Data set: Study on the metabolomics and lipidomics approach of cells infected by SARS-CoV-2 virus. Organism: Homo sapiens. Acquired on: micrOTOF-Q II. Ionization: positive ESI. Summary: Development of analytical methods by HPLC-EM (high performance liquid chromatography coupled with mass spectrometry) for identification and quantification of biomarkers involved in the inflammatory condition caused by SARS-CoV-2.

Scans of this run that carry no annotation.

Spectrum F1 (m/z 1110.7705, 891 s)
strong (>30%): 430.9111 566.8917 838.8343
medium (5-30%): 158.9648 294.9389 431.9150 702.8684 839.8417
weak (<5%): 567.8895 974.8090

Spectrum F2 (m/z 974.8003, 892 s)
strong (>30%): 430.9124
medium (5-30%): 431.9201 432.9169 702.8647
weak (<5%): 159.9707 566.9052 703.8626 838.8350

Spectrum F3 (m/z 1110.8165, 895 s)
strong (>30%): 430.9139 838.8381
medium (5-30%): 158.9667 294.9381 566.8873 702.8647 839.8486
weak (<5%): 431.9183 567.8903 703.8658 974.8229

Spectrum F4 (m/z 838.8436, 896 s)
strong (>30%): 430.9132
medium (5-30%): 431.9178 432.9193
weak (<5%): 158.9711 294.9351 566.8956 568.9184

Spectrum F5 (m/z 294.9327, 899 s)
strong (>30%): 158.9555
medium (5-30%): 62.2894 106.8924 110.5625 158.5183 220.3794

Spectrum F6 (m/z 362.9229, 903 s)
strong (>30%): 158.9611
medium (5-30%): 90.9663 93.9715 268.9312 294.9312 296.0037 302.0217 345.3163 361.0607 361.2056 361.3145
weak (<5%): 159.1109 206.8948

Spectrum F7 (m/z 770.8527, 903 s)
strong (>30%): 294.9359 362.9288 430.9182 758.5585 760.5822 768.5865
medium (5-30%): 124.9976 158.9549 184.0623 363.9163 364.9225 498.8959 575.4783 627.5214 629.5235 723.4990 753.5975 754.5374 759.5766 761.5869 762.5940
weak (<5%): 93.0629 95.0811 111.1076 226.9668 365.1693 401.9666 435.4503 467.1039 532.5474 551.4990 596.5540 721.5018 723.1869 726.9961 752.4711

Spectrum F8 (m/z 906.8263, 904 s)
strong (>30%): 283.0046 436.9691 443.2655 463.2200 492.8814 502.3226 560.9649 635.4891 649.5332 650.6157 654.9772 656.4185 667.5358 723.4998 761.4925 879.3010
medium (5-30%): 289.9972 315.0362 338.2671 421.0266 464.0268 475.2560 493.1574 533.3423 575.5266 633.5344 636.8175 654.3847 706.0742 732.0901 760.6513 795.9197 796.5966 797.4660 797.6702 904.3796

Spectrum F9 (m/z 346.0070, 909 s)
strong (>30%): 112.0987 302.0192
medium (5-30%): 97.0678 97.9609 98.0783 99.0732 111.0871 115.9710 258.0316 303.0211
weak (<5%): 95.0636 96.0641 103.9514 112.9981 113.1037 116.9595 117.9634 120.0189 128.9541 133.9920 140.9758 142.9969 143.9704 156.0824 162.0144 164.9673 168.0305 214.0102 256.0873 259.0231 261.0070 261.1342 276.8684 300.0183 318.9788 343.9998

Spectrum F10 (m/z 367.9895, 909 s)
strong (>30%): 264.9902 280.0079 324.0056
medium (5-30%): 251.9728 265.9842 281.9889 306.0102 321.9955 325.0057 326.0027 367.9840
weak (<5%): 84.0752 91.0551 106.0590 119.0560 136.9681 171.9434 180.9694 222.9742 236.0316 264.2721 264.8521 267.0027 278.8280 281.0379 282.7546 283.9916 321.0355 323.0010 323.8276 325.3499 350.0107

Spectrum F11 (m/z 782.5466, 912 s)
strong (>30%): 98.9857 104.1012 124.9966 146.9742 184.0734 599.4752
medium (5-30%): 86.0915 96.0831 113.0889 185.0771 363.9884 412.9606 422.2935 441.2195 445.2790 453.9137 467.2678 499.9390 552.8985 601.4936 610.9452 651.8591 668.0680 669.9613 673.1594 673.6149 701.9510 716.4434 725.5364 732.5660 734.9886 736.9761 754.9591 766.9118 779.3942 780.5311

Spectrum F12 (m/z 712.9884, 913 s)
strong (>30%): 389.9719 625.0015 669.0031 670.0076
medium (5-30%): 146.0123 251.0385 273.9413 278.9920 322.9350 323.9977 354.9228 362.2089 367.9085 394.2048 419.2304 420.0650 442.9871 458.9590 464.9243 526.1185 531.8906 564.8997 579.0245 595.0190 603.0469 608.0251 626.0029 626.1810 626.9324 627.8864 647.8700 666.8291 666.9947 671.0045 690.9841 711.0566

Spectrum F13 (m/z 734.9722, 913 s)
strong (>30%): 646.9911 690.9982 732.5768 734.9818
medium (5-30%): 111.0900 113.0644 131.9985 273.9572 302.9995 319.0059 330.9761 345.9677 346.9006 367.9459 389.9777 404.9896 429.6631 446.9210 461.9697 475.8727 477.8810 499.9895 526.9854 531.9091 547.0799 560.8647 583.9544 603.0113 644.9952 647.9820 689.0020 692.0076 697.4695 715.0148 731.6190 732.9727

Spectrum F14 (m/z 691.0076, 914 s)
strong (>30%): 115.1309 291.9655 346.0040 367.8618 576.4106 591.0331 647.0259 648.0227 673.3468
medium (5-30%): 104.1170 112.1204 113.1050 143.0224 168.0301 279.0128 330.9778 346.9959 349.9930 395.3875 416.0354 424.9102 456.8933 478.3184 483.0581 514.9876 536.9220 544.9313 585.0283 603.0342 604.0121 618.9574 649.0362 671.8312 672.8434 673.8690 691.0123

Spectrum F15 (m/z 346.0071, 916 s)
strong (>30%): 97.0705 112.0962 258.0268 302.0197
medium (5-30%): 97.9631 98.0713 99.0925 99.9461 111.0925 113.1016 114.9696 116.9797 158.0075 302.1487 303.0166 346.0109
weak (<5%): 95.0560 111.9785 112.9947 113.9870 115.9782 127.9786 128.9422 129.9984 131.9957 143.9821 146.9736 156.0773 187.0057 199.0043 219.0292 279.8881 290.9514 299.8715 300.1311 344.2021

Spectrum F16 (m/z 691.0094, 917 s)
strong (>30%): 346.0199 647.0251 648.0248
medium (5-30%): 98.0654 112.0940 130.0523 253.0828 259.8240 273.9693 302.0216 303.0203 323.9891 324.9940 333.9644 373.9080 420.9001 422.8729 423.8767 435.9398 454.9690 471.8608 490.8678 525.9608 557.9896 562.3835 581.8738 591.0582 595.8450 603.0277 603.2286 604.0269 618.8907 627.0226 645.0220 646.0195 671.8447

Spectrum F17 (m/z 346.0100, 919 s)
strong (>30%): 112.0987 302.0184
medium (5-30%): 97.0714 98.0773 99.0892 111.0942 116.9850 258.0309 259.0332 303.0175 304.0107
weak (<5%): 95.0535 98.9619 99.9684 100.9463 101.9643 113.1139 113.9658 114.9855 115.9352 115.9793 117.9541 118.9711 128.9827 131.0021 134.9545 145.0051 146.9803 155.0919 172.0327 216.9791 217.9957 260.0260 284.0286 288.9992 300.0456

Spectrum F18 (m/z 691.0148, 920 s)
strong (>30%): 603.0355 647.0242 648.0240
medium (5-30%): 290.9644 299.0215 302.0240 303.0183 304.9667 313.9854 344.0414 346.0067 358.1735 373.9286 396.0297 398.1422 405.9700 437.7750 482.9338 492.4961 540.9982 544.4966 548.4495 559.8641 571.9661 573.0200 574.0361 574.8468 585.0051 585.3864 598.1991 601.0450 601.3439 603.9857 609.7900 628.8130 649.9553

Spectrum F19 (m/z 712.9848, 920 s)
strong (>30%): 389.9768 625.0020 627.8863 669.0110 671.8765
medium (5-30%): 116.9464 123.9710 264.9872 273.9855 282.0068 352.9435 354.9266 368.9698 398.9185 414.9316 428.8711 458.9501 475.9174 480.1440 520.0009 544.3813 547.9745 555.8563 575.8922 579.9059 598.8818 612.0771 629.8903 634.3063 641.4662 662.9822 665.8821 670.0132 691.0079 693.0175 693.9938

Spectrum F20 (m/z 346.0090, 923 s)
strong (>30%): 97.0710 111.0886 112.0980 258.0243 302.0192
medium (5-30%): 82.9301 97.9616 98.0817 99.0873 100.9532 102.9568 113.1003 133.9870 156.9983 171.0211 259.0292 303.0206 305.0279
weak (<5%): 101.9985 116.9842 117.9577 127.9990 130.9586 134.9625 142.9871 156.0901 172.0060 174.9679 242.9976 260.0045 261.0271 300.0840 300.1688 300.9413 304.0635 344.2306

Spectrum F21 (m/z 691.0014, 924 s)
strong (>30%): 603.0218 647.0288 648.0168
medium (5-30%): 112.1023 113.0953 157.0948 273.9635 288.0183 302.0877 304.0309 304.9105 314.0358 339.1631 344.0482 344.9671 346.0080 346.1444 347.0247 416.9746 454.7728 455.8699 520.6864 542.0332 543.7687 571.0663 579.8518 586.0208 591.0112 601.0197 602.7803 627.8760 645.0125 651.0347 652.2477 652.7610 684.8323

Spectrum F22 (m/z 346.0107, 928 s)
strong (>30%): 112.0976 302.0203
medium (5-30%): 97.0719 98.0804 99.0843 101.9751 111.0942 113.1036 116.9746 148.9870 156.0906 258.0244 300.0196 303.0210 303.9988 346.0116
weak (<5%): 98.9676 100.9743 103.0215 127.9810 131.9689 132.9825 143.9907 145.9787 157.0296 158.9843 161.0069 175.9875 234.0861 249.9497 260.0077 262.0255 283.8311 289.8701 293.9057 301.0235

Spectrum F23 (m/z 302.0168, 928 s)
strong (>30%): 106.5813 250.6304 259.4374
medium (5-30%): 102.4854

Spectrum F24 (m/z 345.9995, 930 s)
strong (>30%): 112.0959 302.0220
medium (5-30%): 97.0734 98.0753 99.0869 111.0902 113.0992 115.9758 258.0381 259.0347 300.0207
weak (<5%): 85.9793 95.0501 96.9563 100.0700 100.9510 101.9598 110.9709 112.9871 113.9491 114.9368 116.9817 119.9692 125.9747 131.9611 146.0276 157.0165 169.0131 180.8615 199.0169 217.9907 260.0376 261.0219 303.0160 304.0523 305.9715

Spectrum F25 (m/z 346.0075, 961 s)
strong (>30%): 112.0968 258.0297 302.0179
medium (5-30%): 95.0585 96.0613 96.9637 97.0728 98.0666 100.0931 111.1047 113.0133 115.9703 126.9712 132.9776 300.0128 303.0211 309.2277
weak (<5%): 98.9721 100.9375 113.0974 116.9471 122.9991 123.9867 156.0882 160.9797 162.0090 162.9867 169.1654 170.0657 244.0242 259.0321 260.9968 300.9399 304.0219 305.0182 344.2151

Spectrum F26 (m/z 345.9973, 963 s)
strong (>30%): 112.0976 258.0259 302.0173
medium (5-30%): 96.0640 97.0709 98.0841 98.9581 100.0818 100.9514 101.9597 111.0917 115.9747 128.0209 130.0216 138.9819 188.0761 272.9307 299.0509 303.0189 304.0270
weak (<5%): 96.9606 99.0877 99.9515 114.9677 116.9425 128.9787 130.9983 131.9742 133.9812 142.9917 168.0409 259.0285 281.3448 283.8792 295.8920 300.0125
